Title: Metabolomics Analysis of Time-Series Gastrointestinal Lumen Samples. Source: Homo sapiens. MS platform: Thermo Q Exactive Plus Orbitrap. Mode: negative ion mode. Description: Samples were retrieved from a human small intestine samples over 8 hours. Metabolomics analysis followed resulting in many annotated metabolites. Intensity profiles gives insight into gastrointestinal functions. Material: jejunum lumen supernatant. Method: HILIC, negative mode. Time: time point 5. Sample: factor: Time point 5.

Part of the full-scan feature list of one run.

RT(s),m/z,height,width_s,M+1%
300,271.081,4.5e5,7,10
300,275.040,4.0e5,11,-
300,510.251,2.7e5,4,-
300,331.946,2.7e5,11,-
300,86.756,2.2e5,10,-
300,185.008,1.3e5,4,-
300,126.903,9.7e4,2,-
300,355.010,9.7e4,5,-
300,91.258,9.6e4,9,-
300,272.904,9.4e4,6,-
301,61.987,6.3e5,9,-
301,287.003,3.8e5,10,-
301,136.861,3.8e5,27,-
301,127.002,3.1e5,10,-
301,86.031,1.9e5,13,-
301,143.029,1.9e5,5,-
301,227.005,1.5e5,14,-
301,96.991,1.3e5,5,-
301,254.622,9.6e4,4,-
301,134.863,8.8e5,26,-
301,147.028,8.5e5,10,-
301,173.017,3.7e5,9,-
301,172.967,3.6e5,5,-
301,172.999,3.2e5,11,-
301,236.004,2.6e5,21,-
301,67.017,2.4e5,10,-
301,68.997,2.2e5,3,-
301,257.066,2.1e5,4,-
301,142.966,2.0e5,5,-
301,176.027,1.7e5,10,-
301,98.989,1.5e5,8,-
301,86.757,1.1e5,9,-
301,60.992,1.1e5,6,-
301,84.992,9.9e4,4,-
301,110.986,9.2e4,2,-
301,282.054,1.6e5,19,-
301,199.060,1.3e5,2,-
301,215.018,9.6e4,3,-
301,402.944,9.2e4,7,-
302,497.275,4.7e5,6,-
302,305.011,3.6e5,27,-
302,373.020,2.8e5,8,-
302,301.092,2.7e5,5,-
302,133.013,2.7e5,34,-
302,409.042,2.3e5,9,-
302,583.058,1.5e5,7,-
302,154.997,1.5e5,13,-
302,350.032,1.2e5,6,-
302,167.033,1.2e5,6,-
302,270.907,1.2e5,6,-
302,173.019,1.0e5,7,-
302,447.957,9.9e4,5,-
302,68.997,1.7e5,3,-
303,173.048,2.5e5,3,-
303,199.004,1.4e5,8,-
303,87.007,4.9e5,2,-
303,290.944,1.9e5,12,-
303,230.996,1.4e5,10,-
303,75.007,1.3e5,4,-
304,217.015,2.2e5,8,-
304,208.985,6.7e5,14,6
304,240.995,2.1e5,9,-
304,294.618,1.6e5,2,-
305,173.050,2.6e5,3,-
305,237.039,2.6e5,6,-
305,166.994,2.4e5,13,-
305,121.028,2.3e5,6,-
305,181.070,2.2e5,6,-
305,321.062,2.0e5,3,-
305,417.077,1.3e5,4,-
305,443.074,1.2e5,3,-
305,309.043,1.2e5,6,-
305,139.005,1.2e5,3,-
305,99.025,1.1e5,2,-
305,400.943,1.1e5,7,-
305,369.006,9.7e4,3,-
305,61.987,5.6e5,6,-
305,117.018,3.5e5,3,-
305,279.038,1.4e5,3,-
305,163.060,1.1e5,7,-
305,305.050,1.0e5,2,-
306,289.067,8.4e5,4,10
306,210.982,2.1e5,14,-
306,208.060,2.2e5,4,-
306,223.081,1.1e5,5,-
306,255.018,1.1e5,15,-
307,331.102,4.0e5,5,-
307,379.067,2.6e5,4,-
307,323.621,1.2e5,2,-
307,179.055,1.3e5,5,-
308,510.251,2.4e5,3,39
308,254.622,2.0e5,3,31
309,506.347,3.4e5,3,35
309,135.028,9.4e4,7,-
309,224.061,9.8e4,4,-
310,100.932,6.5e5,3,-
310,163.023,1.0e5,10,-
310,381.030,8.7e5,5,16
310,61.987,4.0e5,6,-
310,288.928,1.9e5,5,-
310,329.011,1.1e5,4,-
310,134.893,9.7e4,3,-
310,329.931,9.0e4,5,-
312,226.935,9.5e4,8,-
312,100.002,7.3e5,5,-
313,145.013,8.6e5,3,-
313,115.019,9.7e4,18,-
313,361.113,1.6e5,5,-
314,100.932,5.9e5,3,-
314,101.023,3.3e5,2,-
315,227.056,9.1e4,8,-
315,130.021,2.4e5,3,-
316,145.013,7.7e5,3,-
316,133.013,1.5e5,4,-
316,61.987,4.1e5,7,-
316,226.930,9.1e4,5,-
317,245.006,1.3e5,12,-
317,127.002,1.1e5,3,-
317,134.863,8.7e5,11,-
317,100.002,6.9e5,9,-
317,83.012,6.4e5,3,-
317,512.302,5.3e5,4,33
317,72.992,4.7e5,6,-
317,136.862,3.4e5,12,-
317,224.061,1.0e5,2,-
318,75.007,5.7e5,2,-
318,101.023,3.0e5,4,-
318,534.249,1.1e5,6,36
319,255.630,3.6e5,3,33
319,510.251,1.2e5,3,34
319,263.076,1.8e5,5,16
320,132.866,8.3e5,3,-
320,241.118,3.5e5,5,11
320,207.050,1.3e5,11,-
320,75.007,6.2e5,3,-
320,498.288,8.9e5,3,26
321,145.013,5.8e5,5,-
321,203.159,4.0e5,4,-
321,193.034,1.6e5,18,-
322,83.012,5.0e5,5,-
322,462.285,3.0e5,4,29
322,173.000,1.0e5,4,-
322,275.076,9.2e4,16,-
323,101.023,2.4e5,6,4
323,261.024,7.2e5,6,11
323,512.303,4.1e5,2,37
324,146.937,9.2e4,20,-
324,276.035,3.7e5,28,12
324,258.025,2.2e5,27,-
324,588.329,1.5e5,3,35
324,395.099,1.0e5,2,-
325,227.999,6.2e5,4,-
325,100.932,4.0e5,3,-
325,214.995,1.2e5,3,-
325,190.927,1.0e5,17,-
325,254.014,5.8e5,4,8
325,61.987,2.6e5,3,-
325,497.287,2.5e5,3,-
326,71.012,7.5e5,3,-
326,231.063,2.2e5,3,6
326,297.118,2.0e5,4,14
326,172.060,1.9e5,7,-
326,566.345,1.5e5,3,37
326,283.102,9.1e4,3,-
326,197.807,1.5e5,2,-
326,195.809,1.3e5,2,-
327,495.238,9.0e4,4,-
327,124.574,8.3e5,2,-
327,100.932,4.5e5,4,-
327,111.007,6.1e5,1,-
327,498.074,2.7e5,3,-
327,499.325,1.5e5,2,-
328,498.085,4.3e5,2,30
328,124.822,3.2e5,3,-
328,124.825,1.5e5,3,-
328,564.328,3.2e5,3,35
328,483.272,2.1e5,3,-
328,566.276,1.5e5,8,37
328,134.893,9.6e4,7,-
329,211.081,5.1e5,4,-
329,169.832,2.2e5,7,-
329,167.835,2.1e5,7,-
329,85.028,4.6e5,2,-
329,171.830,1.0e5,6,-
329,496.273,2.6e5,3,-
329,162.838,1.3e5,3,-
329,160.840,1.2e5,3,-
329,351.860,9.0e4,2,-
330,112.986,8.8e5,2,5
330,132.866,8.4e5,7,-
330,347.024,5.8e5,2,14
330,71.012,5.4e5,3,-
330,295.029,3.8e5,3,11
330,281.050,3.6e5,2,16
330,174.011,2.4e5,3,19
330,365.035,2.4e5,2,-
330,197.807,2.3e5,2,-
330,175.023,2.2e5,3,-
330,292.030,2.2e5,3,-
330,276.035,2.1e5,2,-
330,263.040,1.7e5,2,-
330,195.809,1.4e5,2,-
330,305.011,1.3e5,4,-
330,214.995,1.2e5,3,-
330,161.008,1.1e5,3,-
330,258.024,1.1e5,3,-
330,85.028,4.9e5,2,-
330,497.288,2.5e5,2,-
330,207.050,1.9e5,4,-
331,119.033,1.3e5,8,-
331,111.007,6.0e5,2,-
331,554.315,1.0e5,4,-
332,124.822,3.5e5,2,-
332,124.825,1.7e5,2,-
332,124.575,5.4e5,2,-
332,100.932,4.4e5,3,-
333,132.866,7.9e5,1,-
333,464.300,2.2e5,3,22
333,483.272,1.9e5,2,-
333,554.344,6.6e5,2,26
333,297.118,3.1e5,4,16
333,293.629,1.3e5,2,38
334,111.007,8.3e5,3,-
334,71.012,3.9e5,4,-
334,295.029,3.7e5,17,12
334,279.035,2.7e5,7,10
334,164.056,1.1e5,3,-
335,60.037,5.7e5,5,-
335,480.308,2.2e5,2,25
335,135.082,1.8e5,5,-
335,60.038,1.7e5,5,-
335,60.148,1.5e5,2,-
335,530.301,1.0e5,5,41
336,293.629,1.0e5,2,-
336,562.313,1.4e5,4,32
336,61.815,1.2e5,2,-
337,538.313,8.4e5,4,30
337,327.107,2.1e5,3,15
337,476.277,1.2e5,2,24
337,526.313,2.0e5,4,27
337,75.007,1.1e5,22,-
338,281.050,7.4e5,26,11
338,263.040,3.6e5,24,11
338,223.045,3.5e5,4,9
338,177.039,2.5e5,4,4
338,133.049,1.7e5,40,-
338,115.019,9.4e4,9,-
338,100.002,2.9e5,2,4
338,100.932,2.9e5,3,-
338,385.113,1.5e5,5,21
338,133.013,1.3e5,4,-
339,514.283,1.9e5,3,28
339,61.815,1.4e5,2,-
340,72.991,2.4e5,3,-
340,609.181,1.1e5,3,30
340,513.301,9.8e4,4,-
341,100.002,3.5e5,5,-
341,115.002,1.2e5,9,-
341,197.067,5.2e5,3,7
341,365.035,4.4e5,18,-
341,292.030,2.1e5,31,-
341,355.102,1.2e5,5,22
341,259.129,1.1e5,5,9
341,189.003,1.1e5,27,-
341,132.866,7.7e5,9,-
341,71.012,4.9e5,5,5
341,258.025,2.9e5,38,-
341,305.011,1.8e5,40,-
341,319.139,1.7e5,3,15
341,383.045,1.2e5,19,-
342,112.986,7.9e5,11,-
342,554.314,5.3e5,5,35
342,512.298,3.8e5,4,-
342,433.234,1.9e5,5,23
342,85.028,4.9e5,14,-
342,100.932,3.2e5,5,-
343,115.002,1.4e5,21,-
343,154.035,1.3e5,13,-
343,145.013,3.4e5,2,-
343,116.927,2.7e5,6,-
343,144.000,1.6e5,25,-
343,409.235,1.3e5,5,30
343,236.004,9.1e4,35,-
344,133.013,1.1e5,3,-
344,101.023,4.2e5,3,-
344,100.002,3.3e5,16,-
344,83.012,2.9e5,5,7
345,112.986,7.6e5,23,-
345,297.118,5.0e5,4,13
345,325.076,9.2e4,39,-
345,387.165,3.5e5,3,17
345,72.992,2.5e5,8,-
345,478.316,1.6e5,5,31
345,151.025,4.4e5,3,6
345,145.013,3.3e5,28,-
346,71.012,5.2e5,10,-
346,119.033,1.9e5,7,-
346,512.267,1.9e5,5,27
346,303.035,9.8e4,6,-
347,101.023,4.5e5,7,6
347,562.250,4.3e5,4,-
347,321.045,1.8e5,6,16
347,480.309,1.5e5,3,33
347,277.155,5.1e5,4,16
347,287.076,2.6e5,3,14
347,263.076,2.4e5,4,15
347,309.082,1.8e5,4,12
347,464.300,1.4e5,4,25
347,103.002,6.3e5,3,-
347,100.932,3.2e5,10,-
348,478.293,1.7e5,4,29
348,250.071,1.3e5,4,15
348,281.619,1.2e5,4,34
348,85.028,4.4e5,8,-
348,116.927,3.2e5,5,-
348,279.613,2.6e5,4,31
348,114.029,1.8e5,3,-
348,563.253,1.3e5,4,-
348,97.003,1.3e5,3,-
348,584.232,1.2e5,4,29
349,167.033,3.1e5,5,-
349,85.028,4.1e5,1,-
349,87.007,2.8e5,6,3
350,84.007,1.0e5,20,-
351,328.161,1.6e5,3,46
351,476.277,4.8e5,4,28
351,315.108,1.3e5,3,-
352,464.277,5.4e5,3,25
352,276.035,5.3e5,38,-
352,71.012,4.4e5,3,-
352,401.107,2.1e5,3,19
352,452.277,4.7e5,3,23
352,514.283,1.4e5,6,27
352,371.097,6.0e5,4,18
352,361.068,1.2e5,3,21
353,163.039,1.0e5,4,-
353,146.937,1.3e5,38,-
353,141.018,1.2e5,7,-
353,132.866,7.8e5,16,-
354,261.061,6.9e5,6,12
354,481.243,1.7e5,2,30
354,441.160,4.4e5,3,20
354,201.039,1.8e5,6,11
354,171.028,1.5e5,6,-
354,275.103,1.5e5,3,14
355,87.007,3.0e5,5,-
355,296.099,1.1e5,3,-
355,431.131,1.0e5,3,17
355,222.043,3.4e5,4,8
355,84.007,1.2e5,12,-
356,85.028,4.2e5,10,-
356,142.024,3.2e5,2,-
356,210.982,1.6e5,34,13
356,61.987,3.2e5,11,-
356,229.996,2.4e5,35,-
356,72.992,2.3e5,3,-
356,431.154,1.5e5,3,26
356,133.013,1.2e5,3,-
356,163.060,1.2e5,4,-
357,199.037,5.2e5,4,8
357,103.002,4.8e5,5,-
357,355.166,2.7e5,3,32
357,319.029,9.5e4,16,-
358,254.014,5.4e5,35,-
358,100.932,3.0e5,6,-
358,257.042,2.7e5,4,-
358,342.239,2.3e5,4,22
358,221.065,6.0e5,4,8
358,116.927,3.3e5,5,-
358,117.018,1.1e5,41,-
358,142.024,5.9e5,2,-
358,103.002,4.2e5,2,-
359,140.009,3.1e5,8,6
359,101.023,3.0e5,3,-
360,72.992,2.1e5,9,-
360,250.018,1.3e5,10,-
360,512.267,7.2e5,3,30
360,97.003,1.5e5,8,-
360,229.040,1.2e5,8,-
360,100.932,2.9e5,3,-
360,100.002,2.3e5,4,-
361,263.076,1.1e5,5,10
361,111.007,8.9e5,5,-
361,151.038,1.4e5,10,6
362,263.103,4.5e5,3,12
362,319.066,9.4e4,3,-
362,526.246,4.3e5,3,30
362,623.160,2.7e5,3,26
362,144.000,1.2e5,14,-
362,131.033,1.1e5,8,-
363,87.007,3.3e5,6,-
363,451.217,1.3e5,3,21
364,132.866,7.3e5,7,-
364,113.023,1.4e5,20,-
364,115.002,1.3e5,2,-
364,140.984,1.2e5,4,-
364,289.056,2.5e5,7,13
364,215.055,1.3e5,4,14
364,328.161,1.1e5,3,32
365,175.023,4.2e5,31,-
